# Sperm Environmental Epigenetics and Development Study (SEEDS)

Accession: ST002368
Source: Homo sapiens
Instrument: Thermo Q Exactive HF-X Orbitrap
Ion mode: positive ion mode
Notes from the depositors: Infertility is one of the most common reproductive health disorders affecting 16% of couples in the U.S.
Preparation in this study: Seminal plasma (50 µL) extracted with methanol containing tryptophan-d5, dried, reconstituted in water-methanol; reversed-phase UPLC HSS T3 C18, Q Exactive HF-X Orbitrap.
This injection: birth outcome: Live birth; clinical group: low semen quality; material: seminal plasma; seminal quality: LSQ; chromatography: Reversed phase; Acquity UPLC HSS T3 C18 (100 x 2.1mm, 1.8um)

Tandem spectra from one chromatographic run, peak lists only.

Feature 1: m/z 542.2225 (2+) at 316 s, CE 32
201.1243, 0.52
147.0766, 0.30
130.0497, 0.38
129.1025, 0.45
110.0715, 1.00
102.0549, 0.21
101.0712, 0.26
86.0964, 0.69
84.0809, 0.41
84.0445, 0.71

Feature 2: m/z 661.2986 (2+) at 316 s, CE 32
661.3048, 1.00
656.8265, 0.09
656.5731, 0.12
656.3508, 0.12
597.2547, 0.21
586.6005, 0.08
185.1657, 0.09
129.1023, 0.30
110.0716, 0.37
101.0707, 0.09

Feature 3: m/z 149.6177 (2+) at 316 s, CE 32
129.6579, 0.16
121.0286, 0.42
106.9921, 0.28
105.9344, 0.43
103.0884, 0.29
94.0650, 0.36
89.0729, 0.43
84.9599, 1.00
80.4087, 0.16
72.9377, 0.16

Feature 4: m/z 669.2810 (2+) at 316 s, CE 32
778.3542, 0.24
778.1257, 0.27
213.1592, 0.28
185.1650, 0.80
147.0766, 0.32
136.0749, 0.26
129.1023, 0.76
110.0716, 1.00
102.0553, 0.24
101.0710, 0.31

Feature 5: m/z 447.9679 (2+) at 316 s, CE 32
437.5513, 0.26
437.2206, 0.44
129.1026, 0.79
110.0717, 0.89
105.0660, 0.40
88.0396, 0.36
86.0968, 0.39
84.0809, 1.00
84.0447, 0.71
70.0656, 0.34

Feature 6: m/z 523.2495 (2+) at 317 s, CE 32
526.2597, 0.30
240.1349, 0.22
235.1187, 0.24
129.1024, 0.93
120.0811, 0.69
110.0715, 1.00
101.0711, 0.25
86.0965, 0.37
84.0809, 0.59
84.0445, 0.43

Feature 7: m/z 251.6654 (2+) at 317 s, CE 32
371.2223, 0.18
240.1350, 0.29
236.9930, 0.21
218.9795, 0.21
206.9803, 0.35
188.9688, 0.17
154.0838, 0.23
138.0528, 0.41
129.1022, 0.59
86.0964, 1.00

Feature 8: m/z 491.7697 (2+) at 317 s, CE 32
867.4707, 0.19
491.7687, 0.39
434.2378, 0.13
420.2417, 0.16
240.1338, 0.11
129.1024, 0.48
116.0707, 1.00
86.0964, 0.17
84.0810, 0.21
70.0654, 0.17

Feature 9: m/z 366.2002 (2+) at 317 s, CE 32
302.8168, 0.28
168.0653, 0.54
138.0550, 1.00
131.0833, 0.29
129.1019, 0.43
110.0716, 0.48
86.0962, 0.55
84.0808, 0.39
84.0445, 0.30
72.0807, 0.72

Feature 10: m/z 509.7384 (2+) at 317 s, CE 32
509.7383, 0.62
361.2088, 0.34
355.1615, 0.55
259.0924, 0.55
240.1341, 0.33
130.0502, 0.45
129.1024, 0.84
102.0551, 1.00
84.0445, 0.79
72.0809, 0.88

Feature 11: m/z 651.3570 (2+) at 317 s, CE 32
755.8499, 0.33
755.5948, 0.39
213.1601, 0.32
201.1240, 0.37
185.1652, 1.00
147.0765, 0.40
130.0497, 0.34
129.1024, 0.87
110.0716, 0.89
101.0710, 0.40

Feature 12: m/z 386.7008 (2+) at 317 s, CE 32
365.2068, 0.25
364.7050, 1.00
308.1637, 0.38
129.1028, 0.14
128.0714, 0.12
110.0731, 0.12
86.0964, 0.18
84.0812, 0.18
84.0447, 0.12
70.0654, 0.13

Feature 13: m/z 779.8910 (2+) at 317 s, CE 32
958.7990, 0.12
882.4629, 0.15
771.3795, 0.27
770.8769, 0.24
231.1027, 0.11
225.1001, 0.14
216.0988, 0.14
147.0772, 0.12
129.1021, 0.40
110.0716, 1.00

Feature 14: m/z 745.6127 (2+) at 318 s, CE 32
745.6153, 0.52
741.8135, 0.37
741.6048, 0.41
741.3514, 0.31
195.0845, 0.32
184.1084, 0.38
136.0754, 0.36
130.0500, 0.32
129.1023, 0.55
110.0716, 1.00

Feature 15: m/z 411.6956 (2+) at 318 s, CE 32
393.1098, 0.23
302.7910, 0.30
129.1025, 1.00
129.0663, 0.20
110.0720, 0.40
86.0967, 0.55
84.0808, 0.83
84.0444, 0.44
70.0650, 0.31
66.1693, 0.20

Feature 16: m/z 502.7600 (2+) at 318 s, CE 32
571.2816, 0.29
570.9540, 0.35
216.0981, 0.17
129.1023, 0.50
110.0714, 0.33
105.0660, 0.20
86.0965, 1.00
84.0809, 0.38
84.0445, 0.21
70.0653, 0.82

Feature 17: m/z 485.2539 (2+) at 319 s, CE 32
628.3040, 0.22
485.2535, 0.94
478.9258, 0.21
229.1176, 0.28
225.0973, 0.20
201.1236, 1.00
129.1023, 0.28
110.0714, 0.27
86.0965, 0.60
84.0809, 0.18

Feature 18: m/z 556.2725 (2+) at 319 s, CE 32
798.3748, 0.16
556.2733, 1.00
449.2238, 0.21
215.1025, 0.30
201.1235, 0.45
187.1079, 0.84
156.0770, 0.38
110.0714, 0.58
86.0965, 0.19
84.0445, 0.21

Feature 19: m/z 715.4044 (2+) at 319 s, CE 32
715.4054, 1.00
707.3760, 0.11
706.8929, 0.39
706.4057, 0.25
240.1346, 0.09
216.0977, 0.08
186.1241, 0.08
147.0767, 0.13
130.0502, 0.07
129.1024, 0.44

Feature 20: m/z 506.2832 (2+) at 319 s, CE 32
506.2812, 0.45
497.7743, 0.20
440.2357, 0.23
129.1023, 0.76
116.0708, 1.00
110.0710, 0.29
86.0965, 0.48
84.0810, 0.40
72.0808, 0.13
70.0653, 0.57

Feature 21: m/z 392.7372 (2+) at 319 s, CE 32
309.1819, 0.29
248.1235, 0.32
149.0228, 0.39
147.0767, 1.00
136.0757, 0.49
130.0505, 0.79
86.0959, 0.34
84.0445, 0.44
72.0806, 0.32
70.0650, 0.38

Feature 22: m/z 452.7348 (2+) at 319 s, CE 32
564.3105, 0.46
231.0962, 0.43
203.1029, 0.72
201.1233, 0.94
129.1024, 0.61
110.0718, 1.00
86.0964, 0.95
84.0817, 0.41
74.0606, 0.37
72.0812, 0.37

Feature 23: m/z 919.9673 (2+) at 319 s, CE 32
1511.6752, 0.06
919.9603, 1.00
910.9960, 0.04
813.4136, 0.06
756.8499, 0.12
756.3636, 0.21
215.1396, 0.06
197.1292, 0.07
187.1440, 0.06
129.1025, 0.06

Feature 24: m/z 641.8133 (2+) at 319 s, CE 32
778.3865, 0.34
766.7037, 0.32
750.1142, 0.55
745.8631, 0.93
745.6041, 0.85
718.1021, 0.65
213.1599, 0.33
185.1648, 1.00
129.1022, 0.58
110.0715, 0.69

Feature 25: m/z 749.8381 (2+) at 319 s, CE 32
746.6170, 0.18
746.3644, 0.50
746.1141, 1.00
745.8596, 0.98
745.6058, 0.40
147.0766, 0.19
140.0704, 0.19
136.0758, 0.35
129.1022, 0.24
110.0715, 0.37

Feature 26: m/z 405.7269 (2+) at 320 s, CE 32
294.1152, 0.52
248.1087, 0.33
201.1231, 0.81
137.0790, 0.47
136.0754, 0.74
129.1024, 0.48
110.0715, 1.00
86.0967, 0.39
84.0811, 0.42
84.0443, 0.40

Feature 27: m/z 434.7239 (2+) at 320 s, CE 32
536.7427, 0.39
536.2571, 0.28
202.1246, 0.25
201.1234, 1.00
136.0755, 0.38
129.1024, 0.67
110.0715, 0.79
88.0387, 0.26
86.0965, 0.80
84.0813, 0.53

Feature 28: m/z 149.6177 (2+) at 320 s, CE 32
121.0285, 0.48
112.1111, 0.22
111.0229, 0.21
106.9921, 0.22
105.9348, 0.46
103.0886, 0.32
94.0652, 0.39
89.0737, 0.30
84.9597, 1.00
84.0812, 0.15

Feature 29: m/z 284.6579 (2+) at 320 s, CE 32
455.2242, 0.23
340.2021, 0.07
284.6586, 0.05
269.1605, 0.05
201.1236, 0.06
183.1125, 0.04
159.0773, 0.04
156.0769, 0.85
110.0714, 0.34
86.0965, 1.00

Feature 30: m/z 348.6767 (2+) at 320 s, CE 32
348.6771, 1.00
341.1930, 0.21
235.1191, 0.28
231.1128, 0.55
219.6267, 0.36
204.1346, 0.30
120.0809, 0.72
110.0713, 0.36
84.0809, 0.21
70.0652, 0.49

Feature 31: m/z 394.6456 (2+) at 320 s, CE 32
483.1490, 0.27
368.1186, 0.15
321.1192, 0.22
253.0923, 0.38
159.0919, 0.28
130.0657, 0.95
120.0656, 1.00
110.0713, 0.82
102.0552, 0.26
74.0599, 0.37

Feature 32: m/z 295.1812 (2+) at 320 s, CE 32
295.1807, 0.20
240.1341, 0.36
129.1024, 1.00
118.0862, 0.26
86.0966, 0.18
84.0809, 0.25
84.0445, 0.50
74.0601, 0.71
72.0808, 0.38
56.0498, 0.23

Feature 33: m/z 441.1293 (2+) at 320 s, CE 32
460.1045, 0.58
297.0410, 0.28
182.0814, 1.00
165.0557, 0.58
136.0755, 0.95
110.0715, 0.70
86.0969, 0.42
84.0810, 0.60
84.0447, 0.53
72.0813, 0.33

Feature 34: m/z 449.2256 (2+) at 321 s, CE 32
557.8148, 0.20
449.2260, 1.00
203.1035, 0.23
156.0773, 0.30
129.1023, 0.21
110.0717, 0.49
86.0967, 0.17
84.0808, 0.22
84.0444, 0.23
72.0810, 0.63

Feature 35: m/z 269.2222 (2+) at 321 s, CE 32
260.7141, 0.44
251.2073, 0.40
129.1390, 0.38
128.1121, 0.92
119.5990, 0.43
112.1117, 0.82
98.0966, 0.37
84.0811, 1.00
72.0444, 0.41
58.0653, 0.36

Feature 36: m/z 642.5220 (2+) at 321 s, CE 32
750.6190, 0.28
750.3599, 0.34
746.3622, 0.38
746.1085, 0.78
745.8561, 0.75
718.3481, 0.32
213.1599, 0.34
185.1650, 1.00
110.0715, 0.48
101.0711, 0.28

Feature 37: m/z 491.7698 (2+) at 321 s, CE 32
185.1655, 0.29
156.0769, 0.28
129.1024, 0.52
116.0705, 0.42
110.0714, 0.77
102.0553, 0.30
86.0965, 1.00
84.0809, 0.35
84.0446, 0.49
72.0809, 0.94

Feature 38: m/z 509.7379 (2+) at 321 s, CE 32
355.1601, 0.16
259.0937, 0.17
130.0506, 0.23
129.1021, 1.00
110.0717, 0.51
102.0552, 0.41
86.0966, 0.75
84.0809, 0.66
84.0445, 0.56
72.0811, 0.64

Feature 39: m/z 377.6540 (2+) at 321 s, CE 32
540.2271, 0.18
364.1584, 0.32
363.6566, 0.91
270.6150, 0.39
235.1189, 0.28
187.0897, 0.27
155.1183, 0.18
110.0715, 0.37
86.0965, 0.23
70.0653, 1.00

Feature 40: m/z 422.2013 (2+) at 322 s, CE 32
615.2473, 0.16
241.0820, 0.11
229.1558, 0.29
182.0814, 1.00
165.0547, 0.37
136.0759, 0.49
88.0395, 0.15
87.0554, 0.23
84.0445, 0.21
70.0653, 0.92

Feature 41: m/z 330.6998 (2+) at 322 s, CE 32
272.1787, 0.62
240.1337, 0.23
203.1029, 0.38
129.1024, 1.00
90.0550, 0.67
86.0964, 0.26
84.0808, 0.41
84.0445, 0.44
74.0601, 0.85
72.0809, 0.72

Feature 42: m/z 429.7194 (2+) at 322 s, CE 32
429.7197, 1.00
373.1777, 0.14
316.6890, 0.14
259.1769, 0.33
181.0612, 0.12
129.1020, 0.19
88.0393, 0.10
86.0965, 0.35
84.0807, 0.17
84.0447, 0.13

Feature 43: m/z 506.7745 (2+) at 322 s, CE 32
497.7680, 0.15
440.2404, 0.14
201.1232, 0.69
136.0764, 0.17
129.1025, 0.52
116.0706, 0.33
110.0715, 1.00
86.0965, 0.60
84.0811, 0.37
84.0449, 0.26

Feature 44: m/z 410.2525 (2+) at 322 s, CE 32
364.1855, 0.04
297.1079, 1.00
251.1025, 0.35
247.1293, 0.04
229.1184, 0.26
182.0813, 0.31
165.0549, 0.13
136.0757, 0.30
86.0964, 0.56
70.0290, 0.07

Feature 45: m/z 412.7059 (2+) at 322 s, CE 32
412.7057, 1.00
301.1411, 0.64
299.1120, 0.69
283.6551, 0.32
231.1187, 0.32
129.1036, 0.41
110.0714, 0.68
86.0965, 0.73
84.0808, 0.91
70.0653, 0.53

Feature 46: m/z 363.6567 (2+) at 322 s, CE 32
363.6589, 0.55
187.0898, 0.42
130.0656, 0.29
129.1022, 0.53
110.0712, 0.41
86.0970, 0.51
84.0807, 0.28
84.0442, 0.25
72.0809, 0.36
70.0651, 1.00

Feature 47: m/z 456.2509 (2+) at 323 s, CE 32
684.3708, 0.12
456.2517, 0.31
266.1609, 0.12
248.1581, 0.11
229.1185, 0.14
201.1234, 1.00
141.1020, 0.08
129.1023, 0.12
110.0714, 0.48
86.0965, 0.30

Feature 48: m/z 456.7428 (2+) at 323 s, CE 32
684.3699, 0.12
456.7468, 0.30
266.1611, 0.13
248.1585, 0.10
229.1181, 0.14
201.1235, 1.00
183.1134, 0.08
129.1023, 0.11
110.0714, 0.48
86.0965, 0.32

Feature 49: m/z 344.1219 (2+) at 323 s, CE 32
368.1198, 0.30
344.1206, 0.37
321.1197, 0.35
253.0931, 0.80
188.0705, 0.65
159.0922, 0.82
130.0656, 0.77
110.0714, 1.00
74.0237, 0.34
70.0288, 0.98

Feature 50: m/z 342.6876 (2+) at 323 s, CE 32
342.6885, 0.89
266.1611, 0.29
251.1509, 0.36
248.1589, 0.31
159.0767, 0.75
129.1026, 0.40
110.0715, 1.00
86.0966, 0.52
84.0809, 0.24
70.0290, 0.35

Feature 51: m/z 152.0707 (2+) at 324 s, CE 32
152.0715, 0.85
111.0234, 0.30
110.0599, 0.22
107.0492, 0.77
106.9639, 0.48
105.9647, 0.42
104.9632, 0.22
104.9480, 0.44
88.9527, 0.45
84.9598, 1.00

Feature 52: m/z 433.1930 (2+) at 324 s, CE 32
433.1935, 1.00
252.0594, 0.12
229.1200, 0.21
205.0810, 0.41
201.1236, 0.66
129.1023, 0.14
110.0713, 0.31
86.0962, 0.33
84.0810, 0.14
70.0656, 0.13

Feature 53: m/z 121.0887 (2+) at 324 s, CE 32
121.0886, 1.00
111.0234, 0.71
107.0731, 0.25
106.9636, 0.27
104.9482, 0.34
97.0076, 0.38
94.0652, 0.23
93.0702, 0.23
88.9527, 0.30
84.9598, 0.82

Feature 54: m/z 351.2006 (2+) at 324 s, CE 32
488.2817, 0.35
389.2150, 0.24
334.1760, 0.20
274.1868, 1.00
214.1193, 0.18
186.1240, 0.89
175.1189, 0.29
169.0983, 0.21
141.1020, 0.18
72.0810, 0.60

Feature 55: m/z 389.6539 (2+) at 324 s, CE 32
217.0649, 0.46
159.0914, 0.35
129.1028, 0.50
116.0713, 0.79
110.0719, 0.95
106.0504, 0.46
86.0969, 0.87
84.0447, 0.55
74.0603, 0.51
70.0655, 1.00

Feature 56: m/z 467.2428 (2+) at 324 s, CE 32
364.1877, 0.33
251.1023, 0.58
229.1185, 0.52
201.1237, 0.37
186.1238, 0.66
136.0759, 1.00
129.1025, 0.32
110.0718, 0.47
86.0966, 0.83
72.0809, 0.50

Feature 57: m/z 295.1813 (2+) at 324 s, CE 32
438.0635, 0.12
279.9967, 0.33
262.8951, 0.13
236.8806, 0.16
208.8874, 0.12
161.1079, 1.00
129.1032, 0.14
88.0390, 0.13
86.0965, 0.22
84.0808, 0.14

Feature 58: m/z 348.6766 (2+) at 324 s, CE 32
348.6783, 0.30
261.0627, 1.00
231.1213, 0.46
203.1300, 0.23
174.9726, 0.24
129.1025, 0.42
110.0710, 0.24
84.0809, 0.30
72.0807, 0.43
70.0653, 0.58

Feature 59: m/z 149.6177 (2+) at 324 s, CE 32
121.0287, 0.41
111.0239, 0.22
106.9914, 0.23
105.9351, 0.30
103.0885, 0.24
94.0662, 0.15
93.0126, 0.19
89.0736, 0.38
84.9601, 1.00
72.9371, 0.16

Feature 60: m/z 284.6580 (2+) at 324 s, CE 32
302.0595, 0.20
287.0112, 0.31
268.9782, 0.17
188.0716, 0.52
156.0769, 0.61
146.0600, 0.30
142.1234, 0.38
130.0660, 0.28
110.0717, 0.69
86.0965, 1.00

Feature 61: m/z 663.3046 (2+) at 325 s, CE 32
663.3071, 1.00
654.3058, 0.07
572.7686, 0.10
534.2578, 0.07
493.2197, 0.07
465.2250, 0.06
319.1406, 0.12
235.1194, 0.10
207.1241, 0.12
110.0715, 0.51

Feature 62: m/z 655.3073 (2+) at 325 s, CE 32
655.3081, 1.00
573.7769, 0.07
564.7711, 0.13
526.2578, 0.07
493.2202, 0.07
465.2246, 0.07
319.1404, 0.12
235.1189, 0.11
207.1241, 0.14
110.0715, 0.51

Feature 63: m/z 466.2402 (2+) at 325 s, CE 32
718.3530, 0.23
229.1188, 0.29
214.1172, 0.30
186.1238, 1.00
129.1024, 0.22
115.0866, 0.39
110.0714, 0.33
84.0444, 0.23
72.0809, 0.51
70.0651, 0.24

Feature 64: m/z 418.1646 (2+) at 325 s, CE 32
523.9342, 0.21
523.6047, 0.19
147.0760, 0.22
143.1173, 0.14
130.0499, 0.13
129.1026, 0.30
110.0716, 0.36
84.0811, 0.26
84.0446, 0.22
72.0809, 1.00

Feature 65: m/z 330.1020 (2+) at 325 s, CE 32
472.2807, 0.39
272.1781, 1.00
203.1011, 0.58
129.1019, 0.91
90.0547, 0.76
86.0962, 0.78
84.0804, 0.51
84.0443, 0.46
74.0599, 0.84
72.0806, 0.87

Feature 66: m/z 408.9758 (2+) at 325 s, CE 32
402.5435, 0.23
293.1129, 0.23
279.1328, 0.37
136.0758, 1.00
129.1029, 0.40
116.0708, 0.55
110.0715, 0.69
86.0962, 0.25
84.0809, 0.54
84.0442, 0.28

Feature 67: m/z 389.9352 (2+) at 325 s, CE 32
531.2934, 0.23
416.2620, 0.21
176.1086, 0.23
132.1025, 0.28
120.0806, 1.00
116.0702, 0.22
110.0714, 0.36
86.0968, 0.29
84.0443, 0.25
70.0653, 0.35

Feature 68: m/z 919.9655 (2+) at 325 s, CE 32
1511.6669, 0.05
919.9542, 1.00
911.4399, 0.05
910.9503, 0.05
756.8442, 0.05
756.3609, 0.12
262.1376, 0.04
215.1399, 0.05
197.1289, 0.05
129.1021, 0.09

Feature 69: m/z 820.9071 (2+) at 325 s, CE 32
812.4245, 0.43
811.9038, 0.30
747.3813, 0.31
690.8478, 0.27
214.1187, 0.36
186.1240, 0.73
185.1660, 0.37
147.0753, 0.41
130.0498, 0.28
129.1026, 1.00

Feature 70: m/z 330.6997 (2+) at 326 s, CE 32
272.1765, 0.34
197.1280, 0.51
129.1024, 0.54
106.0499, 1.00
98.9839, 0.31
90.0551, 0.33
86.0964, 0.77
84.0445, 0.38
74.0596, 0.57
72.0806, 0.58

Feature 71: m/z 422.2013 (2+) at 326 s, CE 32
614.3264, 0.24
229.1550, 0.37
185.0560, 0.23
182.0808, 0.45
136.0764, 0.26
110.0716, 0.33
88.0393, 0.26
87.0551, 0.28
86.0966, 0.20
70.0652, 1.00

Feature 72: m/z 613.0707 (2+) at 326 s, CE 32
756.3593, 0.47
711.9728, 0.37
711.6437, 0.93
711.3157, 0.23
201.1234, 0.30
136.0758, 0.24
129.1023, 0.45
110.0715, 0.60
101.0713, 0.24
86.0965, 1.00

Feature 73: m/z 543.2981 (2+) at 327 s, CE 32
185.1649, 0.34
147.0771, 0.27
136.0770, 0.26
129.1024, 0.68
110.0717, 1.00
102.0555, 0.32
101.0709, 0.33
86.0966, 0.99
84.0808, 0.54
84.0443, 0.71

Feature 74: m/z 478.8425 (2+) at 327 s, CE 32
523.9293, 0.23
523.5983, 0.31
215.1397, 0.21
147.0779, 0.23
129.1029, 0.45
110.0716, 1.00
86.0966, 0.49
84.0809, 0.33
84.0444, 0.46
72.0809, 0.79

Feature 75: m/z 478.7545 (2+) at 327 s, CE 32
523.9340, 0.26
523.6019, 0.26
473.7485, 0.28
147.0767, 0.26
129.1022, 0.36
110.0715, 1.00
86.0967, 0.51
84.0812, 0.43
84.0441, 0.40
72.0808, 0.86

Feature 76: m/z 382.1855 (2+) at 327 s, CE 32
546.2843, 0.63
417.2486, 0.67
336.1735, 0.87
201.1238, 0.68
189.0886, 0.52
171.0762, 0.71
143.0813, 0.40
110.0713, 0.85
86.0962, 1.00
70.0289, 0.57

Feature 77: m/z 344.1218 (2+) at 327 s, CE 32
253.0951, 0.54
200.1383, 0.28
188.0709, 0.42
159.0951, 0.32
130.0658, 0.62
110.0720, 1.00
86.0965, 0.38
84.0806, 0.40
80.2129, 0.33
70.0289, 0.53

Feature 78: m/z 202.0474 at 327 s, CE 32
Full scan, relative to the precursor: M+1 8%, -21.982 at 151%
202.0474, 1.00

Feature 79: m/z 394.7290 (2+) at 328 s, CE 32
583.3090, 0.23
386.2241, 0.25
385.7239, 0.64
327.2024, 0.48
129.1023, 0.69
90.0552, 0.32
86.0964, 0.33
84.0807, 0.24
84.0445, 0.20
72.0809, 1.00

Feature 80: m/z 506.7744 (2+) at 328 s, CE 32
506.7756, 0.81
497.7701, 0.11
266.1616, 0.18
229.1185, 0.17
201.1235, 1.00
129.1024, 0.23
110.0715, 0.63
88.0395, 0.10
87.0555, 0.10
86.0965, 0.38

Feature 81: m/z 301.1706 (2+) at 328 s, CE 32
389.2182, 0.28
292.1650, 0.16
283.0511, 0.10
213.1241, 0.07
195.1138, 0.24
181.1147, 0.19
132.5891, 0.22
126.0549, 0.11
116.0706, 0.14
70.0653, 1.00

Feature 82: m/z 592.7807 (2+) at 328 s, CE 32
609.3057, 0.21
173.1280, 0.17
161.0927, 0.18
147.0770, 0.21
130.0500, 0.19
129.1023, 0.33
110.0714, 1.00
86.0966, 0.53
84.0809, 0.26
84.0444, 0.25

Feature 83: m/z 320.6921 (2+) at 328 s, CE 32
298.6951, 0.35
290.6857, 0.31
290.1846, 1.00
205.0975, 0.23
188.0707, 0.61
173.0922, 0.15
116.0711, 0.28
110.0962, 0.20
84.0808, 0.26
70.0656, 0.37

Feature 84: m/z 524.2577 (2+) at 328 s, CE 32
524.2615, 0.23
502.7642, 0.42
502.2627, 1.00
487.2586, 0.31
445.7238, 0.16
129.1024, 0.18
110.0717, 0.24
86.0965, 0.26
84.0807, 0.13
84.0445, 0.19

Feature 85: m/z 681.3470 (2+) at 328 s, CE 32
681.3424, 0.86
674.6921, 0.29
259.0919, 0.31
231.0974, 0.32
185.1650, 0.66
147.0764, 0.41
130.0492, 0.31
129.1024, 0.55
110.0714, 1.00
101.0710, 0.30

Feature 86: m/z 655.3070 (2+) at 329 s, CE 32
213.1597, 0.23
201.1239, 0.28
185.1648, 0.77
147.0760, 0.25
136.0752, 0.21
130.0505, 0.23
129.1021, 0.41
110.0716, 1.00
102.0550, 0.22
101.0710, 0.27

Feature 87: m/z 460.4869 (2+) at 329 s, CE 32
147.0767, 0.43
130.0500, 0.30
129.1023, 0.52
120.0811, 0.30
110.0717, 0.48
102.0550, 0.36
86.0965, 1.00
84.0810, 0.41
84.0445, 0.78
72.0809, 0.94

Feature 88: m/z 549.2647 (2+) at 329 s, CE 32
883.4331, 0.13
784.3603, 0.16
669.3290, 0.17
549.2648, 1.00
442.2161, 0.16
215.1026, 0.29
187.1080, 0.90
156.0771, 0.32
142.0865, 0.12
110.0716, 0.35

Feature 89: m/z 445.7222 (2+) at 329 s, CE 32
445.7221, 1.00
393.2027, 0.18
379.7045, 0.20
379.2032, 0.64
305.6698, 0.15
195.0883, 0.26
129.1025, 0.15
120.0810, 0.78
110.0715, 0.90
86.0964, 0.31

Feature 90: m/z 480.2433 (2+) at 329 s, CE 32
488.2830, 0.48
259.0923, 0.35
231.0980, 0.34
226.1191, 0.30
186.1240, 0.62
129.1024, 0.71
110.0714, 0.45
86.0965, 1.00
84.0445, 0.45
72.0809, 0.80

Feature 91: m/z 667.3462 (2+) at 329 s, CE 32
667.3467, 0.24
658.8434, 0.54
658.3413, 1.00
649.3354, 0.23
640.3316, 0.17
619.3256, 0.23
234.1080, 0.14
210.1125, 0.13
147.0765, 0.13
129.1024, 0.63

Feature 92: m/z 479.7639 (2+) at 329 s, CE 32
488.2832, 0.39
259.0923, 0.31
231.0976, 0.28
226.1191, 0.27
186.1237, 0.39
129.1024, 0.61
110.0715, 0.66
86.0965, 1.00
84.0445, 0.47
72.0809, 0.65

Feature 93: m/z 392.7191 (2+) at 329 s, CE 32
392.7190, 0.48
266.1611, 0.35
159.0758, 0.32
158.0927, 0.44
129.1024, 0.49
120.0656, 0.36
110.0714, 1.00
88.0393, 0.30
86.0965, 0.55
74.0601, 0.35

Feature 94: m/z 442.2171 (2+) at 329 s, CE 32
442.2143, 1.00
335.6713, 0.12
335.1693, 0.52
201.1237, 0.09
187.1075, 0.08
156.0770, 0.35
110.0715, 0.52
86.0965, 0.08
84.0448, 0.07
72.0809, 0.42

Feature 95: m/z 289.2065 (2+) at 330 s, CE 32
435.3080, 0.20
434.3118, 1.00
200.0995, 0.16
144.1020, 0.65
131.0497, 0.16
102.0550, 0.28
100.0474, 0.22
99.0437, 0.45
84.0807, 0.23
74.0601, 0.11

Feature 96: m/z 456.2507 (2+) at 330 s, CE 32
683.3846, 0.11
456.2523, 0.78
266.1621, 0.17
248.1585, 0.12
229.1177, 0.15
201.1235, 1.00
129.1024, 0.18
110.0715, 0.57
86.0965, 0.37
84.0808, 0.11

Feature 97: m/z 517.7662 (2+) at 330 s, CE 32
517.7659, 1.00
473.2815, 0.32
420.1224, 0.32
201.1241, 0.40
129.1025, 0.55
110.0718, 0.46
86.0965, 0.48
84.0809, 0.42
84.0446, 0.26
72.0809, 0.24

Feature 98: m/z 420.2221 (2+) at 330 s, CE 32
281.6401, 0.27
251.1502, 0.50
243.1337, 0.32
223.1555, 0.44
132.1021, 0.41
129.0663, 0.26
110.0714, 0.73
101.0711, 0.49
86.0965, 0.62
84.0445, 1.00

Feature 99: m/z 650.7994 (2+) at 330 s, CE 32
795.7255, 0.34
795.3892, 0.33
790.0519, 0.33
789.7162, 0.48
753.0382, 0.27
213.1597, 0.33
185.1650, 1.00
129.1023, 0.35
110.0715, 0.56
101.0710, 0.34

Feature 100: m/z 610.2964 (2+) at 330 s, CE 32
808.4006, 0.19
807.9099, 0.20
695.3529, 0.19
610.3010, 0.84
201.1222, 0.18
186.1235, 0.51
147.0766, 0.25
129.1022, 0.44
110.0716, 1.00
86.0965, 0.61
